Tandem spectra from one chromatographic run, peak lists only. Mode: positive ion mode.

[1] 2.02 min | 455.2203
453.2020 (100)
436.2314 (118)
323.1483 (132)
241.0883 (86)
230.1183 (398)
229.1246 (185)
227.0849 (98)
216.1484 (101)
215.1450 (1000)
213.0932 (165)
211.1133 (116)
201.1279 (217)
183.1208 (130)
180.0818 (480)
169.1394 (84)
167.0876 (111)
148.0657 (78)
116.0753 (83)
110.0770 (129)
102.0614 (134)
84.0524 (151)
70.0723 (183)

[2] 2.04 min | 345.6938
263.1488 (163)
262.1451 (849)
226.1245 (222)
203.0725 (216)
201.1304 (333)
197.0979 (298)
187.1493 (177)
185.0616 (199)
183.1196 (196)
173.1347 (1000)
157.1030 (125)
155.0868 (150)
147.1186 (701)
130.0924 (659)
129.1078 (685)
128.1142 (207)
127.0926 (571)
101.0764 (165)
86.1036 (926)
84.0875 (516)
74.0675 (177)
72.0869 (172)

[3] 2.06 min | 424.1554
345.1635 (59)
328.1318 (44)
259.1180 (50)
244.1346 (1000)
241.0874 (144)
227.1070 (127)
198.0904 (52)
181.0690 (49)
157.1392 (150)
147.0825 (733)
130.0561 (291)
120.0878 (252)
102.0601 (175)
86.1038 (163)
84.0501 (65)
70.0749 (106)

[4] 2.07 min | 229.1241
211.1126 (51)
183.1206 (201)
141.1068 (172)
138.0974 (114)
118.0935 (114)
116.0792 (164)
113.1149 (132)
113.0394 (48)
96.0872 (59)
86.1037 (164)
84.0517 (1000)
72.0878 (384)
70.0721 (118)

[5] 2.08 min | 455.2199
452.2452 (104)
436.2343 (156)
408.2421 (96)
323.1561 (130)
305.1440 (107)
266.1329 (134)
244.1361 (115)
230.1215 (420)
229.1252 (165)
216.1461 (98)
215.1445 (1000)
211.1148 (155)
201.1297 (142)
195.0840 (112)
183.1175 (157)
180.0831 (584)
169.1384 (100)
130.0567 (96)
129.1104 (98)
102.0615 (181)
84.0506 (104)
70.0730 (343)

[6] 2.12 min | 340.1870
323.1519 (350)
306.1281 (72)
305.1418 (315)
288.1157 (236)
287.1304 (81)
267.1323 (61)
266.1301 (424)
260.1190 (77)
249.1047 (296)
248.1203 (87)
244.1366 (129)
227.1067 (82)
221.1089 (98)
186.0938 (61)
176.0888 (52)
155.0993 (532)
147.0820 (175)
130.0555 (169)
110.0776 (1000)
86.1039 (86)
84.0510 (83)
70.0729 (250)

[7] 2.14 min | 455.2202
440.1330 (128)
436.2361 (150)
323.1552 (107)
311.0960 (102)
266.1315 (100)
244.1316 (107)
230.1203 (339)
229.1589 (100)
229.1239 (132)
215.1443 (1000)
211.1146 (150)
201.1297 (175)
183.1178 (192)
180.0829 (453)
148.0675 (129)
147.0820 (112)
130.0566 (138)
110.0775 (132)
102.0621 (144)
86.1023 (151)
84.0524 (148)
70.0720 (311)

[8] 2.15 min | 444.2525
245.1385 (139)
244.1355 (1000)
230.1202 (130)
228.1121 (24)
227.1087 (113)
213.0942 (28)
201.1304 (23)
185.1708 (21)
174.1381 (36)
173.1346 (304)
169.1405 (23)
148.0856 (48)
147.0825 (558)
130.0561 (187)
102.0605 (23)
86.1033 (80)
70.0726 (127)

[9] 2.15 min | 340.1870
324.1539 (60)
323.1524 (400)
306.1346 (80)
305.1433 (303)
289.1155 (73)
288.1135 (303)
287.1319 (84)
266.1316 (457)
260.1199 (105)
249.1038 (303)
248.1176 (79)
244.1354 (118)
227.1078 (98)
221.1105 (64)
186.0939 (63)
155.0989 (592)
147.0818 (168)
141.0720 (61)
130.0563 (182)
110.0778 (1000)
86.1031 (83)
70.0727 (253)

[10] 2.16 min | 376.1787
245.0833 (248)
243.1372 (157)
217.0881 (1000)
201.1296 (105)
199.0773 (455)
197.1333 (219)
182.0524 (243)
181.0676 (703)
172.0656 (286)
157.0674 (153)
154.0558 (261)
147.1208 (103)
139.0561 (191)
136.0817 (186)
136.0451 (162)
132.1073 (450)
130.0564 (121)
102.0612 (450)
98.0297 (112)
88.0443 (162)
86.1034 (516)
84.0516 (354)

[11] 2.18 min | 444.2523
245.1380 (147)
244.1353 (1000)
230.1199 (106)
228.1123 (21)
227.1090 (135)
213.0935 (32)
201.1292 (32)
174.1376 (33)
173.1347 (292)
169.1385 (22)
148.0852 (34)
147.0826 (532)
130.0561 (164)
86.1031 (83)
84.0509 (23)
70.0725 (126)

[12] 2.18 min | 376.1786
245.0830 (159)
243.1376 (176)
233.1363 (84)
217.0887 (1000)
200.0605 (89)
199.0774 (333)
197.1352 (190)
182.0511 (95)
181.0661 (555)
172.0661 (274)
157.0657 (179)
154.0570 (137)
153.0747 (106)
139.0560 (90)
136.0819 (193)
136.0436 (86)
133.0660 (86)
132.1076 (286)
129.1088 (96)
102.0615 (486)
86.1027 (258)
84.0517 (322)

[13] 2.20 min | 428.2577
344.1891 (24)
245.1382 (158)
244.1353 (1000)
229.1244 (33)
228.1120 (21)
227.1097 (112)
197.1350 (28)
185.0974 (23)
183.1173 (24)
157.1403 (130)
157.1031 (48)
148.0853 (24)
147.0827 (560)
130.0562 (167)
86.1036 (106)
70.0724 (134)

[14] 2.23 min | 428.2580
245.1388 (132)
244.1359 (1000)
229.1274 (25)
227.1088 (136)
185.1362 (20)
183.1572 (21)
157.1405 (141)
157.1045 (44)
148.0864 (42)
147.0829 (563)
130.0566 (159)
86.1033 (89)
70.0724 (126)

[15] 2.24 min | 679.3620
679.3622 (1000)
542.3031 (68)
437.2413 (207)
436.2390 (909)
409.2455 (94)
408.2426 (359)
373.2046 (53)
324.1568 (65)
323.1534 (479)
305.1415 (151)
299.1778 (101)
288.1167 (47)
267.1348 (86)
266.1311 (593)
249.1046 (176)
248.1214 (53)
245.1395 (114)
244.1359 (592)
227.1092 (47)
186.0928 (76)
155.0989 (293)
110.0776 (319)

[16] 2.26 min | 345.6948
262.1467 (714)
244.1361 (162)
226.1258 (149)
209.0991 (140)
201.1304 (155)
197.1002 (119)
185.0626 (186)
173.1355 (1000)
155.1242 (126)
155.0886 (114)
147.1196 (506)
142.1301 (88)
130.0923 (488)
129.1090 (616)
128.1141 (212)
127.0927 (297)
110.0741 (83)
101.0770 (109)
86.1035 (742)
84.0877 (396)
84.0514 (82)
72.0891 (105)

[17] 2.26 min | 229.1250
183.1203 (238)
169.1044 (24)
155.1251 (55)
141.1085 (88)
138.0976 (172)
119.1004 (24)
118.0927 (88)
116.0774 (84)
113.1121 (72)
86.1038 (70)
85.0534 (28)
84.0517 (1000)
72.0884 (336)
70.0742 (34)

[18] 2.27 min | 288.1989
183.1554 (35)
175.1147 (206)
171.1185 (55)
161.0818 (34)
157.1042 (40)
146.0667 (87)
144.1257 (41)
143.1241 (245)
141.1062 (35)
129.1089 (417)
118.0911 (287)
116.0773 (119)
87.1107 (50)
86.1035 (1000)
84.0875 (105)
72.0886 (130)
70.0715 (51)

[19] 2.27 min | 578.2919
514.2950 (219)
376.1964 (379)
350.2106 (161)
350.1450 (162)
332.1346 (241)
328.1241 (129)
316.1933 (259)
312.1993 (158)
268.1345 (131)
263.0762 (217)
259.0894 (152)
244.1342 (196)
230.1641 (137)
229.1608 (1000)
215.1458 (175)
203.1086 (191)
185.0990 (193)
183.1555 (443)
182.0518 (207)
173.1358 (124)
167.0889 (126)
129.1088 (327)

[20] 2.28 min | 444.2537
245.1389 (155)
244.1361 (1000)
230.1206 (61)
227.1093 (127)
201.1301 (25)
174.1381 (31)
173.1351 (287)
148.0856 (38)
147.0831 (581)
130.0564 (181)
86.1032 (73)
70.0726 (140)

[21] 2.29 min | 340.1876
324.1559 (61)
323.1535 (397)
306.1275 (67)
305.1434 (286)
288.1154 (271)
287.1320 (109)
266.1320 (468)
260.1211 (87)
249.1055 (262)
248.1210 (87)
244.1362 (140)
227.1088 (87)
221.1098 (81)
186.0937 (94)
155.0992 (559)
147.0834 (194)
130.0564 (159)
111.0806 (71)
110.0776 (1000)
86.1032 (68)
84.0517 (59)
70.0726 (210)

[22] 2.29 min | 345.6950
263.1484 (97)
262.1464 (553)
244.1349 (103)
203.0726 (103)
201.1293 (137)
187.1517 (87)
185.0638 (130)
183.1195 (95)
173.1354 (1000)
169.1408 (87)
157.1051 (88)
155.1237 (99)
147.1195 (469)
130.0929 (408)
129.1088 (514)
128.1129 (183)
127.0926 (101)
110.0769 (99)
101.0775 (98)
86.1030 (624)
84.0877 (304)
72.0882 (105)

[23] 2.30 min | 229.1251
183.1198 (261)
141.1077 (75)
138.0985 (150)
118.0925 (110)
116.0768 (93)
113.1156 (55)
110.0767 (32)
86.1029 (44)
85.0537 (38)
84.0516 (1000)
72.0879 (316)
70.0734 (50)

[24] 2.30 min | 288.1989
195.1221 (26)
185.0981 (31)
175.1139 (260)
171.1198 (37)
157.1036 (40)
157.0806 (26)
146.0676 (58)
143.1250 (199)
130.0698 (39)
129.1097 (340)
118.0938 (298)
116.0772 (89)
110.0791 (36)
87.1072 (48)
86.1036 (1000)
84.0882 (137)
84.0515 (53)
72.0883 (172)
70.0731 (30)
69.0783 (32)

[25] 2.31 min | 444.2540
245.1393 (148)
244.1363 (1000)
230.1200 (53)
227.1098 (124)
201.1308 (23)
174.1393 (31)
173.1353 (270)
169.1412 (23)
148.0863 (46)
147.0831 (549)
130.0567 (167)
86.1036 (64)
70.0728 (136)

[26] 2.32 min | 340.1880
324.1568 (57)
323.1537 (405)
305.1427 (318)
288.1163 (267)
287.1321 (94)
267.1349 (63)
266.1324 (468)
260.1215 (73)
249.1057 (224)
248.1218 (94)
244.1362 (121)
227.1102 (106)
221.1101 (90)
186.0944 (69)
155.0991 (531)
147.0830 (201)
130.0562 (150)
111.0809 (67)
110.0779 (1000)
86.1037 (58)
84.0521 (59)
70.0729 (207)

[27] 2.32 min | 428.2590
245.1389 (138)
244.1361 (1000)
227.1098 (126)
157.1399 (138)
148.0864 (35)
147.0831 (568)
130.0564 (135)
86.1032 (77)
70.0731 (102)

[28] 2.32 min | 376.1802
312.1994 (90)
245.0836 (110)
243.1397 (153)
218.0918 (101)
217.0885 (1000)
199.0766 (225)
197.1360 (184)
182.0515 (130)
181.0673 (420)
172.0675 (181)
157.0678 (199)
154.0564 (166)
153.0724 (91)
136.0819 (171)
136.0460 (91)
133.0667 (79)
132.1088 (219)
129.1088 (80)
102.0618 (422)
88.0460 (126)
86.1037 (226)
84.0517 (255)

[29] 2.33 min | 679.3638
679.3629 (1000)
662.3376 (37)
542.3040 (47)
437.2414 (223)
436.2390 (872)
409.2469 (90)
408.2430 (395)
324.1547 (59)
323.1535 (342)
305.1436 (103)
299.1787 (77)
271.1837 (44)
267.1337 (104)
266.1319 (597)
249.1059 (121)
248.1212 (43)
245.1394 (92)
244.1361 (620)
186.0948 (71)
155.0991 (212)
147.0822 (53)
110.0779 (333)

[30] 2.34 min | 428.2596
245.1393 (170)
244.1368 (1000)
227.1101 (125)
157.1404 (156)
148.0862 (39)
147.0833 (601)
130.0568 (181)
115.0936 (21)
86.1038 (117)
70.0726 (133)

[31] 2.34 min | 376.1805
245.0837 (149)
244.1712 (94)
243.1424 (166)
218.0920 (83)
217.0889 (1000)
199.0781 (228)
197.1350 (226)
182.0515 (158)
181.0681 (401)
172.0665 (183)
157.0681 (168)
154.0573 (199)
139.0580 (119)
136.0819 (190)
136.0462 (107)
133.0670 (114)
132.1086 (204)
129.1082 (82)
102.0619 (430)
88.0463 (86)
86.1036 (257)
84.0520 (273)

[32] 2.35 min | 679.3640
679.3648 (1000)
542.3019 (41)
437.2415 (234)
436.2398 (851)
409.2474 (85)
408.2442 (379)
324.1570 (55)
323.1546 (368)
305.1429 (103)
299.1811 (85)
271.1863 (42)
267.1347 (91)
266.1321 (563)
249.1054 (147)
248.1217 (43)
245.1398 (84)
244.1363 (560)
215.1461 (41)
186.0952 (61)
155.0997 (234)
147.0836 (63)
110.0780 (301)

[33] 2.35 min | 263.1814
245.1771 (47)
244.1739 (873)
227.1454 (42)
226.1641 (109)
209.1348 (37)
167.0889 (53)
158.1438 (41)
157.1405 (533)
147.1201 (538)
130.0929 (449)
129.1100 (224)
126.0624 (47)
120.0871 (37)
110.0791 (94)
98.0672 (131)
87.1064 (58)
86.1035 (1000)
85.0908 (30)
84.0882 (221)
84.0517 (79)
71.0759 (31)
70.0727 (635)

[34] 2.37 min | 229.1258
183.1201 (194)
155.1251 (44)
141.1093 (23)
138.0978 (130)
118.0933 (100)
116.0773 (81)
86.1041 (38)
85.0532 (35)
84.0516 (1000)
72.0883 (295)
70.0737 (54)

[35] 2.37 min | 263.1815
245.1759 (85)
244.1734 (791)
226.1621 (94)
209.1367 (44)
157.1408 (565)
148.1217 (48)
147.1199 (480)
131.0971 (34)
130.0929 (419)
129.1089 (290)
126.0616 (50)
120.0879 (98)
116.0775 (33)
115.0935 (34)
110.0778 (55)
98.0671 (103)
87.1077 (77)
86.1038 (1000)
85.0921 (40)
84.0880 (223)
84.0523 (70)
70.0729 (580)

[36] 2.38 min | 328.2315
244.1725 (28)
229.1606 (93)
213.1658 (60)
187.1535 (39)
186.1741 (60)
185.1717 (824)
183.1579 (31)
156.0829 (39)
155.1274 (30)
146.0678 (46)
136.0764 (27)
129.1089 (132)
117.0832 (29)
116.0774 (998)
110.0766 (91)
102.0622 (42)
87.1055 (40)
86.1035 (1000)
84.0880 (102)
84.0484 (44)
72.0887 (254)
70.0732 (229)

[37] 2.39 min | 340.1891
323.1550 (362)
306.1345 (63)
305.1443 (283)
288.1181 (277)
287.1333 (73)
266.1331 (471)
260.1217 (78)
249.1064 (244)
248.1227 (80)
244.1370 (121)
227.1107 (94)
221.1100 (78)
186.0947 (80)
176.0885 (51)
155.1000 (537)
147.0835 (178)
130.0569 (168)
111.0811 (61)
110.0783 (1000)
86.1036 (66)
84.0518 (62)
70.0731 (219)

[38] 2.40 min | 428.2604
245.1401 (156)
244.1373 (1000)
227.1106 (111)
185.1359 (22)
157.1412 (129)
148.0863 (35)
147.0837 (491)
130.0571 (146)
86.1037 (70)
70.0732 (91)

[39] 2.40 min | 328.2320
240.1427 (34)
229.1641 (87)
215.1109 (36)
213.1686 (79)
187.1491 (29)
186.1734 (63)
185.1723 (771)
183.1591 (83)
152.0781 (35)
146.0678 (32)
138.0617 (29)
129.1096 (125)
129.0737 (54)
117.0814 (38)
116.0776 (849)
110.0769 (96)
87.1059 (27)
86.1039 (1000)
84.0873 (68)
84.0521 (90)
72.0880 (219)
70.0730 (157)

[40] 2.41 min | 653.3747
653.3746 (973)
565.3302 (85)
564.3257 (238)
536.3316 (99)
465.2566 (159)
428.2587 (49)
414.2804 (97)
368.2025 (109)
351.1764 (97)
325.2328 (61)
287.1877 (99)
286.1845 (551)
245.1387 (45)
244.1374 (373)
240.1425 (155)
240.1068 (49)
197.1361 (259)
189.1308 (44)
169.1408 (276)
130.1120 (67)
129.1095 (1000)
84.0879 (84)

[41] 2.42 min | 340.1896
323.1554 (355)
306.1338 (60)
305.1447 (285)
288.1184 (273)
287.1339 (78)
267.1355 (64)
266.1332 (462)
260.1226 (73)
249.1068 (233)
248.1230 (88)
244.1376 (116)
227.1111 (104)
221.1110 (85)
186.0952 (80)
155.1004 (549)
147.0838 (172)
130.0572 (161)
111.0809 (62)
110.0785 (1000)
86.1041 (65)
84.0518 (55)
70.0733 (225)

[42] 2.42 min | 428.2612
245.1408 (147)
244.1376 (1000)
227.1108 (117)
157.1413 (144)
148.0874 (36)
147.0840 (524)
130.0572 (144)
86.1040 (74)
70.0732 (89)

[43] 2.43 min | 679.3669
679.3674 (1000)
542.3063 (38)
437.2439 (246)
436.2411 (885)
409.2487 (95)
408.2464 (408)
373.2071 (48)
324.1584 (67)
323.1554 (390)
305.1444 (125)
299.1803 (86)
288.1179 (40)
271.1858 (41)
267.1359 (85)
266.1334 (568)
249.1068 (148)
245.1410 (88)
244.1374 (560)
186.0944 (60)
155.1004 (262)
147.0844 (54)
110.0784 (304)

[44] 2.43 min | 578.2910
514.2982 (200)
428.2236 (201)
376.2004 (297)
350.1472 (225)
346.1342 (297)
332.1365 (243)
328.1234 (485)
312.2010 (200)
310.1130 (256)
268.1383 (135)
259.0979 (342)
241.0899 (253)
231.1055 (339)
230.1664 (129)
229.1626 (1000)
217.1399 (113)
203.1111 (152)
201.1319 (234)
185.0998 (247)
173.1360 (462)
102.0625 (111)
86.1042 (160)

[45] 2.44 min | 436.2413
408.2466 (61)
323.1548 (73)
305.1448 (74)
266.1329 (150)
249.1065 (52)
245.1388 (176)
244.1378 (1000)
227.1115 (214)
203.1077 (49)
197.1371 (131)
173.1367 (119)
169.1412 (238)
155.1001 (112)
153.1088 (69)
147.0843 (389)
136.0815 (60)
130.0581 (146)
129.1089 (55)
116.0770 (66)
110.0790 (275)
86.1043 (81)
70.0726 (149)

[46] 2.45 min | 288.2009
175.1159 (166)
173.1350 (29)
171.1218 (53)
161.0796 (30)
157.1058 (36)
147.1203 (33)
143.1254 (118)
139.0921 (23)
130.0934 (23)
129.1097 (272)
120.0894 (21)
118.0939 (237)
116.0783 (43)
110.0804 (30)
87.1072 (49)
86.1042 (1000)
84.0883 (69)
72.0888 (85)
70.0745 (26)
69.0786 (64)

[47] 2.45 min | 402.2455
289.1584 (45)
272.1362 (36)
270.1883 (62)
242.1930 (27)
232.1385 (128)
229.1292 (24)
225.1711 (25)
215.1103 (87)
187.1164 (34)
173.1365 (30)
172.1230 (85)
171.1206 (529)
157.1049 (189)
143.1252 (190)
134.0701 (53)
133.0681 (1000)
130.1140 (65)
129.1100 (540)
110.0779 (36)
87.0631 (43)
86.1043 (428)
72.0893 (203)

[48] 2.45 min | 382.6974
286.1872 (311)
264.1432 (159)
245.1772 (162)
244.1735 (1000)
217.1414 (371)
211.1530 (137)
207.1571 (199)
196.0690 (294)
195.0841 (444)
185.1009 (235)
183.1573 (362)
178.0573 (184)
167.0894 (468)
147.1204 (394)
130.0930 (196)
129.1097 (272)
120.0876 (242)
110.0790 (249)
102.0624 (192)
84.0879 (169)
84.0524 (158)
70.0731 (373)

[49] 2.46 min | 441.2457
441.2457 (33)
327.1835 (33)
326.1806 (206)
245.1398 (61)
244.1379 (1000)
230.1238 (28)
229.1260 (52)
228.1143 (67)
227.1112 (502)
201.1325 (64)
198.1383 (51)
197.1364 (330)
173.1366 (264)
170.1443 (77)
169.1417 (664)
147.0840 (535)
130.0575 (133)
116.0781 (167)
102.0621 (28)
86.1039 (72)
84.0521 (35)
70.0732 (199)

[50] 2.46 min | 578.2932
514.2990 (182)
428.2240 (205)
376.2011 (306)
350.1483 (207)
332.1381 (236)
331.1719 (115)
328.1245 (127)
312.2012 (208)
310.1122 (104)
268.1396 (127)
259.0878 (140)
245.1379 (108)
244.1019 (141)
241.0910 (94)
231.1052 (108)
230.1660 (128)
229.1633 (1000)
217.1404 (132)
203.1107 (147)
185.1009 (256)
173.1366 (146)
120.0556 (94)

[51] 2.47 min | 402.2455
289.1599 (42)
271.1508 (27)
270.1907 (44)
232.1372 (138)
215.1113 (76)
187.1167 (26)
172.1237 (44)
171.1206 (488)
157.1054 (157)
143.1258 (166)
134.0714 (48)
133.0681 (1000)
130.1125 (39)
129.1098 (570)
116.0413 (29)
87.1073 (29)
87.0630 (43)
86.1041 (367)
84.0881 (23)
72.0888 (246)

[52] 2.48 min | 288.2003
262.1494 (43)
199.1151 (43)
175.1155 (166)
173.1372 (103)
171.1214 (50)
157.1030 (49)
147.1203 (68)
144.1104 (30)
143.1262 (109)
139.0956 (29)
130.0947 (71)
129.1098 (362)
120.0872 (24)
118.0935 (241)
116.0787 (26)
110.0785 (48)
87.1073 (49)
86.1042 (1000)
84.0890 (107)
72.0890 (73)
70.0731 (54)
69.0782 (50)

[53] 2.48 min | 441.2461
441.2462 (42)
327.1837 (48)
326.1807 (266)
245.1249 (37)
244.1380 (548)
230.1232 (33)
229.1258 (81)
228.1141 (86)
227.1112 (667)
209.0996 (37)
201.1314 (87)
198.1394 (80)
197.1367 (500)
181.1048 (49)
173.1364 (149)
170.1446 (116)
169.1413 (1000)
147.0843 (296)
130.0576 (96)
116.0780 (212)
86.1046 (37)
70.0732 (193)

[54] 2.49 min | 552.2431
366.1764 (54)
350.1443 (22)
204.1143 (102)
203.1110 (1000)
187.0793 (78)
159.0847 (111)
137.0867 (77)
136.0834 (765)
70.0732 (67)

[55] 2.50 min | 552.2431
366.1773 (49)
350.1451 (24)
204.1141 (111)
203.1110 (1000)
187.0795 (66)
185.1006 (20)
159.0843 (130)
137.0865 (83)
136.0833 (842)
119.0566 (22)
70.0731 (72)

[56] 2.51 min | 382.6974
286.1844 (158)
264.1441 (146)
245.1764 (116)
244.1741 (1000)
217.1416 (358)
213.0959 (122)
207.1566 (198)
196.0697 (313)
195.0848 (391)
185.0998 (166)
183.1577 (216)
178.0570 (189)
167.0895 (455)
147.1203 (348)
130.0931 (200)
129.1098 (188)
120.0882 (148)
110.0787 (132)
102.0621 (162)
84.0886 (135)
84.0521 (207)
70.0733 (336)

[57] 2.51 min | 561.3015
456.2574 (110)
411.2351 (139)
357.1876 (141)
344.1713 (189)
343.1713 (928)
326.1443 (235)
298.1492 (95)
245.0879 (85)
244.1015 (491)
243.1427 (107)
226.0907 (100)
219.1428 (107)
217.1262 (109)
216.1065 (161)
215.1452 (215)
214.1269 (1000)
197.1373 (92)
197.1002 (206)
186.1318 (160)
169.1051 (140)
86.1041 (81)
72.0888 (106)

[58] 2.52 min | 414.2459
316.1956 (45)
245.1405 (146)
244.1381 (1000)
227.1110 (130)
226.1280 (21)
214.1350 (59)
213.1318 (179)
211.1515 (44)
183.1572 (71)
159.0990 (27)
148.0860 (54)
147.0841 (607)
143.1255 (208)
130.0572 (203)
129.1094 (32)
116.0779 (45)
115.0934 (24)
110.0783 (20)
86.1035 (108)
84.0878 (21)
84.0516 (21)
70.0735 (170)

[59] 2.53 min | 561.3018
456.2578 (96)
411.2359 (110)
357.1873 (136)
344.1721 (210)
343.1714 (860)
326.1449 (222)
298.1493 (99)
245.0875 (119)
244.1016 (487)
243.1425 (98)
226.0909 (111)
219.1426 (114)
217.1264 (87)
216.1065 (177)
215.1457 (225)
214.1271 (1000)
197.1366 (100)
197.1005 (232)
186.1322 (179)
169.1053 (157)
86.1043 (119)
72.0891 (124)

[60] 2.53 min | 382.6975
286.1846 (230)
264.1435 (204)
245.1770 (164)
244.1747 (1000)
217.1421 (420)
213.0949 (180)
207.1567 (186)
196.0697 (367)
195.0847 (466)
185.1005 (172)
183.1574 (312)
178.0580 (215)
167.0900 (559)
147.1207 (395)
130.0943 (217)
129.1100 (271)
120.0882 (193)
110.0785 (158)
102.0627 (164)
84.0883 (151)
84.0517 (214)
70.0734 (375)

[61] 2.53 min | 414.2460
245.1411 (151)
244.1380 (1000)
227.1114 (132)
214.1346 (26)
213.1315 (79)
183.1576 (36)
148.0871 (41)
147.0843 (581)
143.1259 (190)
130.0575 (176)
86.1040 (75)
84.0531 (20)
70.0734 (142)

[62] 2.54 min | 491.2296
427.2297 (54)
341.1935 (43)
263.0786 (136)
246.0520 (80)
244.1376 (81)
230.1671 (134)
229.1634 (1000)
221.0688 (36)
199.0801 (67)
183.1575 (97)
183.0559 (72)
182.0528 (653)
181.0686 (41)
176.0454 (41)
171.0845 (221)
164.0427 (55)
154.0575 (65)
153.0736 (38)
136.0467 (43)
101.0309 (56)
86.1042 (36)
70.0733 (107)

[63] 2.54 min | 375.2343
279.1434 (124)
243.1425 (110)
233.1378 (556)
217.0905 (399)
205.1263 (217)
197.1373 (145)
182.0542 (134)
171.1210 (543)
157.1050 (407)
143.1254 (242)
136.0833 (995)
132.1103 (211)
130.0569 (156)
129.1100 (1000)
116.0779 (388)
110.0789 (121)
102.0624 (413)
86.1040 (919)
84.0879 (118)
84.0523 (308)
72.0888 (353)
70.0730 (315)

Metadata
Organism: Staphylococcus aureus
Instrument: maXis
Preparation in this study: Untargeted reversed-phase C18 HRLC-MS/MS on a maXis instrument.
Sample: medium: RPMI; method: RP-C18 untargeted LC-MS/MS, maXis
Data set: UCSD U01 iARM Set01 COM01 RPMI Metabolomics Untargeted RP-C18
Tags: UCSD U01
MassIVE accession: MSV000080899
